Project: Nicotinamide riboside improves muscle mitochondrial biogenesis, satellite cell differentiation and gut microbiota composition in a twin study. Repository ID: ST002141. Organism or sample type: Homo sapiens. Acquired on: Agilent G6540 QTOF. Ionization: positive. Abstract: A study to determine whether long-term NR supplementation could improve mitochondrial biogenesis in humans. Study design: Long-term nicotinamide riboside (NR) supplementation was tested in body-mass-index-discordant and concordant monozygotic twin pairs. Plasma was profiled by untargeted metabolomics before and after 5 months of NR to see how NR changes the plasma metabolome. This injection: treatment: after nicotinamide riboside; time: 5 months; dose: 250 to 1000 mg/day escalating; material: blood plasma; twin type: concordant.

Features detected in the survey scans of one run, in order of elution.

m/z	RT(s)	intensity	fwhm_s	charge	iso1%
312.157	713	5.2e2	28	-	-
155.117	713	4.9e2	17	-	-
223.989	713	4.2e2	13	-	-
703.543	713	4.1e2	7	-	-
344.228	713	3.7e2	8	-	-
229.198	714	1.4e3	27	-	-
325.202	714	6.4e2	29	-	-
153.101	714	5.5e2	2	-	-
256.174	714	5.3e2	3	-	-
422.343	714	4.6e2	9	-	-
305.267	714	4.3e2	12	-	-
225.193	714	4.3e2	4	-	-
169.129	714	3.9e2	15	-	-
184.143	714	4.8e2	5	-	-
235.135	714	4.3e2	7	-	-
252.207	714	4.2e2	6	-	-
254.145	715	5.1e2	7	-	-
383.398	715	4.8e2	15	-	-
152.103	715	4.1e2	4	-	-
528.408	715	3.8e2	12	-	-
227.175	715	2.1e3	5	-	-
114.065	716	6.4e2	10	-	-
145.076	716	5.5e2	6	-	-
294.252	716	4.9e2	15	-	-
410.350	716	4.8e2	5	-	-
208.133	716	4.5e2	4	-	-
272.223	716	4.4e2	7	-	-
180.103	716	4.1e2	6	-	-
168.122	717	1.3e3	6	-	-
138.102	717	7.3e2	10	-	-
245.194	717	6.5e2	11	-	-
356.316	717	6.3e2	8	-	-
453.348	717	4.7e2	6	-	-
215.178	717	4.5e2	9	-	-
394.313	717	5.4e2	15	-	-
498.406	718	7.2e2	8	-	-
408.333	718	6.4e2	9	-	-
572.459	718	4.5e2	4	-	-
122.080	719	1.2e3	9	-	-
672.527	719	6.7e2	15	-	-
410.345	719	6.6e2	10	-	-
396.352	719	6.1e2	6	-	-
224.131	719	6.0e2	10	-	-
268.228	719	4.2e2	16	-	-
369.343	719	3.9e2	6	-	-
209.160	719	6.6e2	10	-	-
369.348	719	4.8e2	9	-	-
272.258	720	3.9e2	13	-	-
364.142	720	5.2e2	9	-	-
350.293	720	4.8e2	5	-	-
520.337	720	4.4e2	22	-	-
440.354	720	4.3e2	8	-	-
126.110	720	4.1e2	29	-	-
211.142	721	5.3e2	15	-	-
210.160	721	4.1e2	13	-	-
582.476	721	4.0e2	12	-	-
199.130	722	1.1e3	59	-	-
199.180	722	7.5e2	6	-	-
440.383	722	7.4e2	8	-	-
234.098	722	6.7e2	6	-	-
283.175	722	6.0e2	13	-	-
208.168	722	4.8e2	8	-	-
267.172	722	4.1e2	10	-	-
216.159	722	3.8e2	9	-	-
216.195	722	6.5e2	3	-	-
311.184	722	5.2e2	4	-	-
462.321	723	7.2e2	23	-	-
392.289	723	6.7e2	9	-	-
279.160	723	5.0e2	20	-	-
200.199	723	5.4e2	4	-	-
397.346	723	4.8e2	3	-	-
496.342	724	5.9e2	14	-	-
169.133	724	5.8e2	4	-	-
498.398	724	5.5e2	12	-	-
426.367	724	4.3e2	7	-	-
310.204	724	4.1e2	6	-	-
255.208	724	4.0e2	9	-	-
392.345	724	3.9e2	5	-	-
213.142	725	9.4e2	3	-	-
277.200	725	8.3e2	10	-	-
251.186	725	5.6e2	2	-	-
127.086	725	4.0e2	13	-	-
356.077	725	4.0e2	12	-	-
563.466	725	3.9e2	18	-	-
432.281	725	6.1e2	3	-	-
466.376	725	3.7e2	6	-	-
675.676	726	9.5e2	61	-	-
344.229	726	5.1e2	6	-	-
340.285	726	5.0e2	8	-	-
256.174	726	5.1e2	7	-	-
367.376	726	4.3e2	9	-	-
496.339	727	6.5e2	11	-	-
223.178	727	4.9e2	10	-	-
149.024	727	4.8e2	8	-	-
352.319	727	4.8e2	7	-	-
453.343	727	4.4e2	9	-	-
659.518	727	4.3e2	4	-	-
400.304	727	4.0e2	7	-	-
200.165	728	4.8e2	10	-	-
676.675	728	4.6e2	15	-	-
411.349	728	4.3e2	3	-	-
508.546	728	3.8e2	5	-	-
211.173	728	3.8e2	9	-	-
394.163	728	7.2e2	27	-	-
167.154	728	4.3e2	9	-	-
282.277	729	1.3e3	5	-	-
142.122	729	5.7e2	8	-	-
156.138	729	5.0e2	9	-	-
528.425	729	4.3e2	7	-	-
429.339	730	8.2e2	5	-	-
169.132	730	4.8e2	3	-	-
147.055	730	6.4e2	4	-	-
283.180	730	5.4e2	5	-	-
279.160	730	5.4e2	14	-	-
645.496	730	4.5e2	32	-	-
131.081	730	4.3e2	7	-	-
157.134	731	8.9e2	6	-	-
64.016	731	7.8e2	7	-	-
364.306	731	5.7e2	3	-	-
222.148	731	4.3e2	4	-	-
225.158	731	4.1e2	6	-	-
378.323	732	1.0e3	4	-	-
193.146	733	6.4e2	7	-	-
256.229	733	5.5e2	6	-	-
392.290	733	4.2e2	6	-	-
295.225	733	4.1e2	3	-	-
454.371	733	6.0e2	19	-	-
89.060	733	4.0e2	10	-	-
255.207	734	3.7e2	9	-	-
508.543	734	4.7e2	7	-	-
152.102	734	3.9e2	12	-	-
143.153	734	3.9e2	4	-	-
283.178	735	5.8e2	12	-	-
252.124	735	5.6e2	6	-	-
366.318	735	4.5e2	9	-	-
131.162	736	6.6e2	7	-	-
225.123	736	5.9e2	13	-	-
364.142	736	5.3e2	9	-	-
172.134	736	4.0e2	7	-	-
133.080	736	4.5e2	3	-	-
228.135	736	3.8e2	6	-	-
453.346	737	4.5e2	13	-	-
128.107	737	5.3e2	6	-	-
238.189	737	5.1e2	5	-	-
214.181	738	7.2e2	20	-	-
161.071	738	4.7e2	13	-	-
228.229	738	4.0e2	5	-	-
356.078	738	3.9e2	7	-	-
125.071	738	3.8e2	10	-	-
144.139	739	5.8e2	5	-	-
422.348	739	5.1e2	4	-	-
107.069	739	5.0e2	9	-	-
172.097	739	4.7e2	5	-	-
169.085	739	6.7e2	9	-	-
393.323	739	4.9e2	7	-	-
294.205	739	4.9e2	10	-	-
149.023	739	3.9e2	6	-	-
462.322	740	5.6e2	9	-	-
484.401	740	5.1e2	4	-	-
240.196	740	4.6e2	12	-	-
344.231	740	4.6e2	9	-	-
126.110	740	4.5e2	9	-	-
153.101	740	4.1e2	14	-	-
294.210	741	4.7e2	6	-	-
346.131	741	4.1e2	9	-	-
311.315	741	1.9e3	6	-	-
127.087	741	5.6e2	11	-	-
396.356	741	5.1e2	5	-	-
563.466	741	3.8e2	16	-	-
223.988	742	5.4e2	7	-	-
200.165	742	5.0e2	5	-	-
382.340	742	4.8e2	4	-	-
185.165	742	4.7e2	9	-	-
716.554	742	4.2e2	5	-	-
255.204	742	3.8e2	4	-	-
133.077	743	5.2e2	6	-	-
311.183	743	4.6e2	16	-	-
484.409	743	4.5e2	7	-	-
208.169	743	4.3e2	9	-	-
279.157	743	4.2e2	5	-	-
228.134	743	3.8e2	5	-	-
309.300	744	6.4e2	9	-	-
410.348	744	5.8e2	19	-	-
428.382	744	4.5e2	4	-	-
202.179	744	4.3e2	15	-	-
272.257	744	3.8e2	8	-	-
210.160	745	6.4e2	7	-	-
605.390	746	1.4e3	2	-	-
115.123	746	4.7e2	6	-	-
629.506	747	4.2e2	4	-	-
